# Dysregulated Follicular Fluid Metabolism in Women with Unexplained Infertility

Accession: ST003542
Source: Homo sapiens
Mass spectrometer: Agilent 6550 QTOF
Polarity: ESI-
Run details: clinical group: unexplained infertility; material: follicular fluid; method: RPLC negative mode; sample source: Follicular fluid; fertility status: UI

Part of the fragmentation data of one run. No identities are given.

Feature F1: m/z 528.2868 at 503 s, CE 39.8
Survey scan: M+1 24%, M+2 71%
152.9921; 75
168.0355; 55
224.0639; 120
232.2106; 21
242.0745; 43
253.2128; 1000
254.1749; 21
254.2132; 160
255.2281; 984
256.2320; 138
303.2284; 35
304.2341; 26

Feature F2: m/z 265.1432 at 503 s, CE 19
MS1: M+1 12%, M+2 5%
140.9873; 30
142.9633; 56
148.0396; 17
149.8950; 46
184.8585; 19
198.9724; 38
207.0644; 93
216.9856; 46
218.9901; 15
220.9856; 25
227.8745; 42
227.9686; 28
229.8661; 17
238.9657; 16
239.0383; 49
244.9833; 32
246.9821; 26
265.1423; 1000

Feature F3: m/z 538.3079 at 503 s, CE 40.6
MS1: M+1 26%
152.9905; 49
168.0399; 53
224.0637; 125
225.0704; 22
242.0774; 33
253.2123; 787
254.1763; 27
254.2153; 164
255.1810; 57
255.2278; 1000
256.2002; 25
256.2318; 174
423.0009; 23

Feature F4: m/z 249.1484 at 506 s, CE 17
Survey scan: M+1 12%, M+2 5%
122.9996; 16
141.0118; 47
143.8585; 19
160.9997; 11
180.9863; 7
182.9745; 27
183.9872; 13
187.9853; 5
200.9661; 11
201.9981; 25
205.1539; 43
206.1580; 11
209.0379; 37
211.0130; 41
231.8657; 13
232.9751; 20
249.1483; 1000

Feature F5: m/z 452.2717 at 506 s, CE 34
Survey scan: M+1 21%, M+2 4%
125.8666; 37
140.0089; 80
140.9923; 31
152.9904; 43
173.0816; 33
196.0299; 96
214.0426; 61
227.1978; 648
228.1743; 30
228.2032; 84
255.2283; 1000
256.2304; 129
257.2364; 31
266.9648; 29
344.9827; 48
366.9722; 29
391.9661; 31
414.9744; 31

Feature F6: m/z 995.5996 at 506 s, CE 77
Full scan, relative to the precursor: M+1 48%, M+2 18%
140.0067; 65
196.0328; 109
214.0444; 48
227.1983; 74
253.2127; 22
255.2287; 122
256.2274; 26
279.2272; 1000
280.2303; 196
281.2345; 54
303.2281; 147
304.2291; 42

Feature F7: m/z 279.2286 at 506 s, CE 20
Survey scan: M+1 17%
108.9881; 71
109.0063; 42
119.0055; 47
121.0268; 92
128.9928; 56
151.0029; 46
154.9914; 60
166.9884; 79
184.9836; 42
206.0143; 40
210.9754; 57
233.1516; 83
239.9841; 49
240.9875; 118
254.9713; 54
258.9995; 44
260.9936; 54
279.2266; 1000

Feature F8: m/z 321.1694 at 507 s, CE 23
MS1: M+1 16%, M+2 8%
134.9590; 361
152.9857; 559
159.0005; 314
198.0011; 297
203.0951; 295
216.9810; 505
242.9831; 356
254.9588; 532
256.9637; 375
264.9811; 396
265.1383; 449
280.9821; 338
282.9885; 426
284.9760; 387
302.9781; 1000
304.9971; 293
305.2033; 427
321.1725; 380

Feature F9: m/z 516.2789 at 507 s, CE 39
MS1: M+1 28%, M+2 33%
168.0397; 79
192.9859; 28
224.0650; 71
233.1543; 21
241.2121; 1000
242.2150; 199
278.9825; 28
282.9873; 24
314.9712; 20
328.9776; 25
342.9780; 25
352.9772; 40
353.9815; 28
366.9740; 21
368.9676; 21
372.9860; 22
378.9567; 22
390.9725; 34

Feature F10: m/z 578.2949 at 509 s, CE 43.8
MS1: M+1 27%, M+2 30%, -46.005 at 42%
114.9977; 35
127.0723; 41
152.9936; 72
168.0365; 60
177.0924; 39
204.1081; 35
205.1899; 123
224.0650; 346
225.0661; 51
231.2087; 53
242.0757; 87
259.2334; 119
283.2009; 51
303.2279; 1000
304.2051; 119
304.2296; 245
342.9734; 34
361.0105; 46

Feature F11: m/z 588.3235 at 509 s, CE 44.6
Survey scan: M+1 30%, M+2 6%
152.9909; 258
162.8346; 41
168.0385; 197
189.1506; 41
224.0657; 531
225.0672; 143
226.0643; 77
231.2038; 71
242.0705; 90
259.2384; 229
260.2408; 55
284.9182; 48
303.2279; 1000
304.2318; 270
305.2368; 140
375.9872; 52
376.9748; 48
470.9812; 49

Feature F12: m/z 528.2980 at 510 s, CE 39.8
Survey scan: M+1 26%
152.9910; 22
168.0364; 32
224.0648; 74
253.2121; 164
254.2176; 41
255.2283; 1000
256.2321; 130
303.2281; 33

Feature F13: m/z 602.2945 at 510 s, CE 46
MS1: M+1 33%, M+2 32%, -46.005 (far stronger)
122.9801; 176
152.9906; 556
160.8380; 186
168.0396; 331
224.0413; 291
224.0651; 1000
225.0676; 254
242.0761; 345
253.0168; 174
267.0073; 248
283.2405; 365
287.9705; 183
316.9766; 173
327.2256; 299
338.9816; 210
349.0554; 192
377.9818; 194
378.9770; 165

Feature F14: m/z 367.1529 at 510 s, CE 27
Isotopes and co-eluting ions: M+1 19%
131.0748; 72
164.0815; 210
165.0896; 126
177.0865; 141
191.1014; 123
192.1126; 114
213.9778; 71
214.0005; 113
223.9767; 70
278.9318; 86
290.9759; 67
297.2324; 78
305.2644; 64
310.0456; 83
310.9950; 71
328.9718; 125
348.9853; 82
367.1507; 1000

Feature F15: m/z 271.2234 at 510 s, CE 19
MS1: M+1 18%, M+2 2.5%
110.9342; 84
166.9868; 88
178.9760; 58
184.9851; 93
199.8771; 61
202.9826; 144
204.9628; 93
206.9859; 148
214.9796; 54
223.1919; 122
224.1892; 90
225.2170; 1000
226.2168; 176
235.8511; 94
243.0262; 63
244.9818; 58
253.0221; 181
271.2219; 815

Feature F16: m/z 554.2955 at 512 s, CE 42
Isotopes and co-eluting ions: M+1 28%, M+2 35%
152.9907; 20
168.0395; 54
224.0653; 102
279.2290; 1000
280.2317; 231

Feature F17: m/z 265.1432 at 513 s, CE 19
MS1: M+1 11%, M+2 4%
119.0089; 57
140.9832; 73
151.0046; 16
151.0351; 24
178.9864; 69
211.8665; 55
216.9837; 48
217.2113; 14
223.0000; 48
223.1939; 69
224.9378; 12
226.9872; 49
228.9799; 38
238.9980; 16
245.9871; 12
265.1429; 1000

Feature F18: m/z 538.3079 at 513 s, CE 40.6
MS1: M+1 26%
152.9929; 24
168.0400; 39
224.0652; 64
253.2131; 47
255.2289; 1000
256.2319; 163

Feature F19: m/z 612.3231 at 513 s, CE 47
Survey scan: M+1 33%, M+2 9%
135.1134; 665
152.9914; 1000
168.0390; 899
169.0420; 372
210.9948; 407
224.0626; 470
226.0724; 459
236.9910; 404
255.2263; 691
283.2357; 961
350.9803; 636
356.9703; 465
364.9755; 405
365.9251; 344
370.9869; 450
388.9786; 587
397.2246; 366
475.0027; 385

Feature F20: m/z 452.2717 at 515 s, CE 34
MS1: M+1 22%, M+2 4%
140.0107; 23
152.9910; 24
196.0320; 68
197.0381; 34
214.0421; 32
227.1989; 73
255.2290; 1000
256.2313; 159

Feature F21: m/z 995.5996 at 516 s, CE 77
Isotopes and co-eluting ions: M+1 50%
140.0094; 132
152.9917; 50
196.0330; 160
205.1927; 34
214.0298; 37
227.1949; 79
228.1921; 32
231.2104; 43
255.2292; 395
256.2325; 92
259.2365; 83
279.2292; 1000
280.2318; 274
281.2450; 210
282.2492; 107
303.2281; 446
304.2327; 108
305.2421; 100

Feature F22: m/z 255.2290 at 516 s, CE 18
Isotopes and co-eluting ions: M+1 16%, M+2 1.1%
116.8996; 51
170.9586; 45
171.9837; 42
174.9877; 38
182.9821; 41
201.8284; 52
203.8300; 50
208.9888; 77
209.1853; 59
211.1976; 52
214.9952; 48
216.9854; 87
219.8262; 57
221.8357; 54
234.9725; 85
235.9984; 43
236.9811; 59
255.2283; 1000

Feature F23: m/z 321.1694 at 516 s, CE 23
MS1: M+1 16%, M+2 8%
109.9972; 666
118.9754; 1000
130.9719; 867
149.0966; 781
178.9807; 479
198.9970; 580
206.9837; 560
214.9874; 562
216.9394; 925
242.9980; 542
254.9804; 672
255.0025; 704
256.9350; 653
263.1289; 468
272.9911; 851
281.0348; 593
295.0240; 611
300.9843; 737

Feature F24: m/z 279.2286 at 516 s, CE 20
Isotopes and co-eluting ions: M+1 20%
104.9940; 35
113.0123; 57
192.9341; 29
193.0495; 44
206.0830; 37
211.9982; 74
212.9929; 41
216.9811; 91
231.9661; 72
240.9883; 138
252.9880; 77
253.9639; 77
254.9829; 27
260.9813; 32
262.0311; 42
262.9823; 94
265.1788; 94
279.2270; 1000

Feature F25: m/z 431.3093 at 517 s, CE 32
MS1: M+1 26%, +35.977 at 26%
127.8674; 40
130.0864; 48
152.9952; 67
160.9958; 44
175.1033; 42
191.1020; 67
193.1149; 51
194.1198; 45
194.9796; 48
286.9792; 39
331.2215; 1000
332.2255; 313
352.9789; 93
368.1933; 82
374.9922; 59
392.9919; 58
397.2297; 86
431.3115; 115

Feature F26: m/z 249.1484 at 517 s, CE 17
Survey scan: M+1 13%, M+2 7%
116.9851; 47
137.0418; 31
161.0002; 85
163.0163; 27
167.1145; 63
177.0863; 40
179.1055; 47
194.9653; 28
200.9866; 89
205.1537; 143
206.0780; 35
210.9895; 60
221.9841; 64
223.0957; 29
228.9798; 47
230.9705; 29
235.0900; 48
249.1472; 1000

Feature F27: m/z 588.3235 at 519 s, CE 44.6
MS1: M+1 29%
135.0765; 73
152.9929; 115
168.0396; 186
224.0646; 520
226.0543; 54
231.2089; 56
242.0754; 120
259.2175; 52
259.2350; 63
260.2414; 91
277.9727; 73
303.2278; 1000
304.2311; 204
305.2443; 164
306.2488; 83
344.9443; 73
353.9929; 59
390.9879; 58

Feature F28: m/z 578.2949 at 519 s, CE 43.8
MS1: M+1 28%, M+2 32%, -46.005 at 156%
152.9908; 147
168.0176; 40
168.0393; 137
170.9686; 40
181.1774; 52
191.1055; 43
205.1213; 40
224.0667; 377
225.0701; 53
231.2031; 41
242.0697; 44
259.2378; 128
285.2133; 46
303.2279; 1000
304.2310; 230
305.2428; 141
326.9787; 38
357.0042; 49

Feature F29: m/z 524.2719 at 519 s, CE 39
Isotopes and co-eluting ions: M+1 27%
103.0172; 270
104.9708; 265
121.0917; 324
121.9980; 265
132.9839; 269
140.0062; 822
152.9934; 406
168.0350; 317
196.0203; 428
196.0340; 549
214.0470; 396
224.0658; 1000
236.9892; 378
241.2136; 955
253.2110; 412
303.2273; 811
329.2440; 808
436.9706; 257

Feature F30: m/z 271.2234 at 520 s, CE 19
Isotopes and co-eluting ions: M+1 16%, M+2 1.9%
140.9953; 24
184.9978; 31
190.9845; 26
197.1882; 26
203.8325; 25
203.9794; 62
204.9851; 44
219.2431; 27
223.2049; 40
224.2055; 81
225.2184; 1000
226.1748; 28
226.2178; 143
227.1907; 45
235.8457; 36
252.9829; 59
253.1993; 33
271.2216; 528

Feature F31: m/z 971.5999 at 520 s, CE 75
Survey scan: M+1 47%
140.0081; 156
152.9912; 23
166.0250; 24
171.9935; 37
196.0347; 242
214.0455; 42
255.2281; 894
256.2300; 181
257.2368; 34
265.1390; 25
279.1715; 33
279.2279; 1000
280.2312; 297
281.2424; 526
282.2472; 164
284.9776; 21
297.1506; 33
311.1641; 30

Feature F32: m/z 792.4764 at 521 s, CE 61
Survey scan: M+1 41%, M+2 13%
183.0079; 57
184.0151; 29
249.1490; 30
255.2282; 48
265.1423; 24
297.1479; 1000
298.1519; 230
299.1460; 83
299.2539; 73

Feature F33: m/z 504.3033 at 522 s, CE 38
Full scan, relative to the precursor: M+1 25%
152.9935; 36
168.0389; 63
224.0661; 67
225.0712; 41
242.0735; 46
279.2287; 1000
280.2326; 246
281.2447; 103
282.2505; 24

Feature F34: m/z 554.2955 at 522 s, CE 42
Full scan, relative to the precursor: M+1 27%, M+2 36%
152.9908; 55
168.0395; 50
224.0480; 21
224.0656; 87
242.0770; 41
279.2287; 1000
280.2005; 22
280.2323; 221
281.2428; 77

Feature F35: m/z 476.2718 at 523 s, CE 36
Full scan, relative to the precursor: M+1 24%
152.9928; 25
168.0400; 31
196.0348; 27
224.0653; 69
253.2149; 24
255.2285; 1000
279.2276; 136
280.2307; 37
281.2442; 125

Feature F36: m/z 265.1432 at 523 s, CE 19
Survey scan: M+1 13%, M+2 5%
109.9651; 45
113.1048; 25
140.9915; 63
154.9911; 13
155.0568; 77
157.1182; 20
161.0083; 119
178.9901; 74
194.9859; 21
198.9967; 105
209.1839; 25
217.0060; 59
218.9802; 51
238.9872; 29
244.9832; 32
245.9818; 13
246.9530; 70
265.1437; 1000

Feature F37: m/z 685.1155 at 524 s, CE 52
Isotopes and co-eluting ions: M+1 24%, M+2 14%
134.9961; 92
176.0788; 83
287.0252; 81
301.0216; 213
314.9799; 99
321.0287; 651
322.0305; 121
341.0330; 1000
342.0391; 148
361.0418; 554
362.0392; 138
365.0146; 198
381.0461; 440
382.0533; 85
385.0251; 131
401.0527; 186
421.0578; 118
425.0332; 106

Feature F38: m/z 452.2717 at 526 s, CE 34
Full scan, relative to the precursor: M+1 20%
140.0096; 70
152.9923; 32
196.0361; 72
255.2285; 1000
256.2318; 138

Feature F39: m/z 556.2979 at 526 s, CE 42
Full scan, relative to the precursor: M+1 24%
122.9798; 31
124.0794; 34
134.9821; 50
136.1262; 29
168.0399; 87
169.0434; 36
204.9844; 23
224.0655; 192
225.0670; 36
243.0792; 32
279.1700; 25
279.2281; 1000
279.2675; 27
280.2311; 283
281.2436; 971
282.2483; 170
403.9756; 23
424.9929; 24

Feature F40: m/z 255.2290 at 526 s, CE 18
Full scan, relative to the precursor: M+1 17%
116.9927; 67
141.1773; 15
160.9969; 22
178.9671; 35
197.1837; 40
199.0162; 32
203.8249; 24
217.0060; 12
219.8340; 33
220.1307; 27
228.9903; 41
236.9844; 11
237.2195; 13
238.0142; 40
255.2271; 1000

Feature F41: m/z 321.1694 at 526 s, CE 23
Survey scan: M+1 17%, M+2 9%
110.0302; 480
179.0180; 321
183.0033; 1000
208.9974; 496
233.0123; 331
234.9780; 278
234.9938; 259
237.0104; 330
240.9785; 370
242.9492; 535
256.9808; 801
262.0458; 417
281.0024; 928
284.9888; 275
302.9811; 478
304.9836; 982
305.2451; 264
321.1666; 604

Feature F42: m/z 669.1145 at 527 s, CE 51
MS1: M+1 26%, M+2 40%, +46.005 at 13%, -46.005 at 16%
121.0651; 317
130.9653; 343
146.9865; 308
174.9535; 294
273.0308; 361
288.9857; 386
292.9807; 579
327.0118; 419
328.9286; 394
335.0287; 460
338.0203; 338
342.9929; 367
347.0260; 1000
358.9894; 440
364.9762; 375
396.9891; 441
407.0414; 531
437.9932; 306

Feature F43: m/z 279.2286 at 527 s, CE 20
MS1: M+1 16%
121.0764; 91
166.9871; 73
176.9925; 59
205.1194; 89
211.9879; 132
213.0088; 162
215.1604; 128
218.9820; 188
230.9758; 101
234.1581; 92
234.9841; 154
238.9872; 101
241.0022; 95
250.9598; 69
254.9828; 63
261.0490; 78
261.9922; 65
279.2267; 1000

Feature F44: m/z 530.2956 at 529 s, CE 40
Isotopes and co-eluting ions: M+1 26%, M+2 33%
152.9924; 30
168.0396; 35
224.0653; 112
255.2293; 1000
256.2327; 228

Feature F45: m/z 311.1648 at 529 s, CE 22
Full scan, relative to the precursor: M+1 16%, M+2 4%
119.0465; 25
120.0489; 18
150.0938; 16
155.9856; 16
169.9986; 12
177.1177; 15
183.0088; 418
183.9948; 11
184.0138; 88
185.0020; 21
194.9459; 15
196.0174; 9
197.0212; 28
198.0311; 28
225.0491; 19
248.2093; 9
311.1636; 1000

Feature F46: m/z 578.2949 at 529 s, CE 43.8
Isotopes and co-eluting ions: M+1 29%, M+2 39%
102.9949; 64
106.0396; 56
112.9826; 66
152.9935; 139
168.0407; 267
168.0557; 95
168.1086; 64
224.0666; 455
228.9863; 60
231.2098; 75
242.0755; 121
259.2358; 117
303.2275; 1000
304.2301; 227
305.2423; 384
306.2424; 80
315.0018; 61
376.9824; 75

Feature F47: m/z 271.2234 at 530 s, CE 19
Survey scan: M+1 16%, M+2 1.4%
103.0171; 67
120.9883; 25
182.9822; 41
186.9875; 25
199.1929; 64
204.9691; 21
223.1997; 36
224.2072; 65
225.2185; 1000
226.2224; 322
254.2137; 25
271.2238; 549

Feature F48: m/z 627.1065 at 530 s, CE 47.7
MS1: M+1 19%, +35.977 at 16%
125.0237; 770
144.9926; 590
153.0122; 1000
216.9854; 672
228.9852; 606
260.9875; 933
281.0115; 664
297.2178; 569
315.0007; 569
334.0201; 602
360.9645; 681
361.0222; 804
362.9897; 778
364.9795; 611
376.9737; 720
380.9961; 715
429.0147; 566
430.9593; 662

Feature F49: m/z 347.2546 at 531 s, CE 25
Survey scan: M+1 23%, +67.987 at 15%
160.9982; 577
167.1371; 727
181.0034; 914
222.9945; 714
255.0086; 532
258.0092; 868
266.9843; 594
288.9871; 649
290.9826; 566
299.9943; 627
304.9914; 1000
327.9179; 626
327.9806; 528
328.0707; 529
328.9766; 984
330.9573; 501
330.9821; 603
334.0064; 905

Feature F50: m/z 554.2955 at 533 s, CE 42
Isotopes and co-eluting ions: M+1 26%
152.9908; 21
168.0399; 48
224.0638; 92
225.0701; 28
242.0763; 34
279.2283; 1000
280.2324; 171
281.2449; 442
282.2472; 89

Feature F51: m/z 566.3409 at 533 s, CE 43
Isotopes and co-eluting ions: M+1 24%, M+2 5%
152.9935; 22
168.0384; 25
224.0668; 65
242.0741; 26
279.2272; 30
280.2343; 32
281.1894; 27
281.2445; 1000
282.2481; 216
283.2529; 26

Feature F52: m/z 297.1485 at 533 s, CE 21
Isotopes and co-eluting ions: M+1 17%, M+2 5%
119.0475; 78
140.8671; 38
141.8151; 22
168.1062; 22
171.1164; 21
182.9804; 43
183.0083; 650
184.0134; 213
185.0027; 42
185.0138; 40
191.0053; 36
196.9833; 27
197.0240; 25
251.2355; 50
276.9836; 25
279.2283; 21
284.0058; 25
297.1484; 1000

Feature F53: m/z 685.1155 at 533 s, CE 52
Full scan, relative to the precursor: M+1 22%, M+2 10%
225.0044; 163
301.0219; 302
321.0289; 989
322.0297; 305
341.0341; 1000
342.0355; 294
361.0399; 902
362.0440; 115
365.0184; 260
381.0457; 707
382.0504; 199
401.0536; 520
405.0268; 166
421.0588; 207
422.0631; 129
425.0313; 111
441.0570; 148
461.0728; 165

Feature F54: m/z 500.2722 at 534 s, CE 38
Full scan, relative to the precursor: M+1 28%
108.9849; 23
152.9926; 80
168.0409; 59
172.0007; 23
196.0349; 39
214.0436; 21
224.0656; 93
279.2280; 1000
300.9865; 20
303.2292; 92
304.2335; 53
305.2425; 76

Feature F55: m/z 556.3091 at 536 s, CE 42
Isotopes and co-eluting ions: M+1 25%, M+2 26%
109.0649; 34
152.9695; 24
152.9922; 55
168.0399; 58
224.0641; 115
279.1949; 23
279.2284; 280
280.2296; 128
281.2448; 1000
282.2475; 346

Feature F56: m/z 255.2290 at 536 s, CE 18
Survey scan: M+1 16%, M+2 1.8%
102.9814; 23
152.9951; 52
166.8624; 36
169.1552; 20
192.9674; 76
211.0159; 23
218.9854; 19
235.9930; 37
238.0032; 38
238.9923; 34
255.2282; 1000

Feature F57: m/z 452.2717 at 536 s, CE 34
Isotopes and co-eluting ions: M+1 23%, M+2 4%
106.0361; 22
113.0195; 21
140.0096; 224
152.9949; 43
157.1193; 24
171.0015; 26
196.0346; 80
255.2286; 1000
256.1902; 24
256.2315; 167
272.9861; 28
360.9826; 21
407.9767; 23
409.3333; 29
413.9820; 21

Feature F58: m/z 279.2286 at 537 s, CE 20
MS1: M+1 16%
120.9894; 33
169.1588; 61
180.9660; 51
180.9807; 59
195.9925; 40
209.1132; 52
211.0057; 33
212.1301; 27
214.0307; 36
214.9847; 62
216.9855; 48
232.9805; 30
240.9868; 323
242.9869; 27
260.9713; 31
260.9925; 120
261.2157; 27
279.2286; 1000

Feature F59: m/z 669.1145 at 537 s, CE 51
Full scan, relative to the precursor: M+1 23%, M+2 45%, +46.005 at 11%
112.9823; 265
214.9545; 224
282.9691; 245
327.0180; 260
345.0105; 250
347.0240; 1000
354.9738; 305
357.0271; 321
364.9847; 281
367.0306; 240
376.9731; 226
386.9756; 379
387.0404; 522
388.9831; 208
395.9753; 213
428.9582; 255
491.9669; 305
497.0779; 299

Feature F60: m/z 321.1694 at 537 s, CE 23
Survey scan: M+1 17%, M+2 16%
128.9939; 168
161.0002; 167
166.9886; 181
182.0122; 200
183.0088; 1000
187.0312; 158
192.9884; 275
197.0128; 148
198.9968; 238
204.9848; 207
209.0925; 386
212.0474; 138
219.0266; 172
252.9830; 210
254.9825; 236
278.9559; 224
302.9812; 388
304.9797; 326

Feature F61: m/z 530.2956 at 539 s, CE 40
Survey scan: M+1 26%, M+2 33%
152.9915; 29
168.0380; 24
224.0651; 62
255.2291; 1000
255.2869; 37
255.3109; 27
256.2321; 220

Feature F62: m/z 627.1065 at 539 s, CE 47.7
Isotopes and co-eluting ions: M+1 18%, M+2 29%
165.0101; 492
175.0707; 787
194.9849; 465
198.9726; 375
242.9824; 783
304.2368; 777
324.9704; 350
351.0032; 418
352.9961; 745
361.9688; 396
382.9712; 667
393.9817; 532
405.0843; 483
410.9977; 368
422.9781; 412
440.9978; 581
558.3396; 1000
570.2573; 392

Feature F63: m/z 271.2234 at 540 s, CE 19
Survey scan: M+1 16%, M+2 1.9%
107.0088; 34
155.1082; 45
177.0874; 67
188.9879; 63
197.1837; 44
204.9893; 41
212.9932; 57
221.1915; 37
223.1956; 152
225.0921; 55
225.2191; 1000
226.2224; 336
230.0242; 38
245.0591; 60
251.0067; 46
253.2126; 52
269.2101; 48
271.2254; 625

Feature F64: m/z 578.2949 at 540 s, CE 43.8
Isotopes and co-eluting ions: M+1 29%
152.9923; 135
168.0404; 203
181.1206; 68
188.0451; 49
200.1138; 59
224.0665; 325
242.0762; 92
259.2370; 61
260.2405; 77
266.9856; 49
303.2285; 484
304.2063; 53
304.2300; 132
305.2435; 1000
306.2458; 321
316.9883; 54
392.9943; 47
412.9768; 46

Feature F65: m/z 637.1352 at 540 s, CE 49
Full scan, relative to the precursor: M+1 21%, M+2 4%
180.9848; 388
196.0325; 417
217.0698; 315
232.9811; 551
237.0267; 427
281.2473; 442
311.0418; 945
318.9767; 454
351.0556; 1000
352.0553; 334
355.0334; 459
371.0560; 391
390.9972; 301
391.0728; 448
402.9748; 294
411.0825; 324
452.9683; 292
516.9694; 335

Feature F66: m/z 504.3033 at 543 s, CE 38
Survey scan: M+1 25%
152.9915; 74
168.0397; 37
224.0651; 170
242.0734; 28
279.2003; 35
279.2281; 398
280.2314; 103
281.2446; 1000
282.2479; 216

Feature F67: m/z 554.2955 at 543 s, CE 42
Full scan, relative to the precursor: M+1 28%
152.9928; 26
168.0407; 50
224.0653; 111
242.0751; 25
279.2281; 371
280.2335; 93
281.2449; 1000
282.2472; 147

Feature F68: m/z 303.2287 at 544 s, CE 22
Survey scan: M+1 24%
141.0878; 283
159.0401; 135
177.0869; 153
178.9668; 111
192.9870; 198
203.0303; 113
205.1930; 326
206.9788; 166
222.9814; 135
243.0084; 140
244.9959; 160
256.9769; 141
263.0108; 224
264.9822; 137
266.9843; 347
284.9926; 485
285.0475; 165
303.2280; 1000

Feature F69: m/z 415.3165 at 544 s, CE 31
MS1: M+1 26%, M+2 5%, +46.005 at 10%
109.0400; 47
162.8044; 47
209.1153; 148
216.1198; 69
240.9715; 54
252.9774; 46
266.9784; 60
278.9790; 80
285.2137; 46
290.9270; 49
290.9853; 62
328.0198; 79
332.9942; 47
334.9858; 55
356.9709; 58
377.0347; 54
398.1968; 47
415.3153; 1000

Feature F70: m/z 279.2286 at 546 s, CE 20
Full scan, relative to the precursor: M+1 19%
112.0740; 45
152.9901; 10
166.0627; 34
176.9925; 44
203.0017; 88
207.1641; 55
210.9942; 41
211.9965; 12
222.9932; 35
223.1997; 19
228.9819; 100
232.9809; 81
238.9872; 29
261.2224; 9
262.0399; 11
279.2271; 1000

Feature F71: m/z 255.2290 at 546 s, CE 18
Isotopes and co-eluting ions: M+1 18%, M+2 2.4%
118.9827; 73
154.9887; 57
157.0267; 40
159.9942; 31
170.9579; 6
178.9900; 12
188.9946; 31
191.9918; 18
203.8150; 128
207.9868; 56
221.8380; 32
222.9969; 40
229.0114; 19
255.2281; 1000

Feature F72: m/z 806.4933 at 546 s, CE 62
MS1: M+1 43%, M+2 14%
183.0086; 130
184.0158; 40
311.1646; 1000
312.1669; 208
313.1610; 38

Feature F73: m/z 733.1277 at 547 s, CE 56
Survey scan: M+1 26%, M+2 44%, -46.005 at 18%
120.0491; 533
132.9883; 475
148.1221; 460
231.0553; 419
285.1058; 456
325.1849; 477
341.9838; 505
344.9613; 406
355.0529; 449
371.0245; 825
391.0261; 819
401.0368; 504
411.0337; 867
412.9784; 383
429.0244; 382
431.0434; 1000
451.0498; 413
459.0580; 469

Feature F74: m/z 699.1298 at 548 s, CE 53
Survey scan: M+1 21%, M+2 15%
304.0488; 470
323.0465; 244
331.0305; 300
335.0431; 452
339.0206; 225
355.0483; 723
356.0547; 370
359.0265; 502
371.0489; 272
375.0537; 424
376.0624; 292
379.0336; 1000
380.0369; 352
395.0650; 401
399.0356; 501
415.0696; 237
419.0420; 641
439.0479; 283
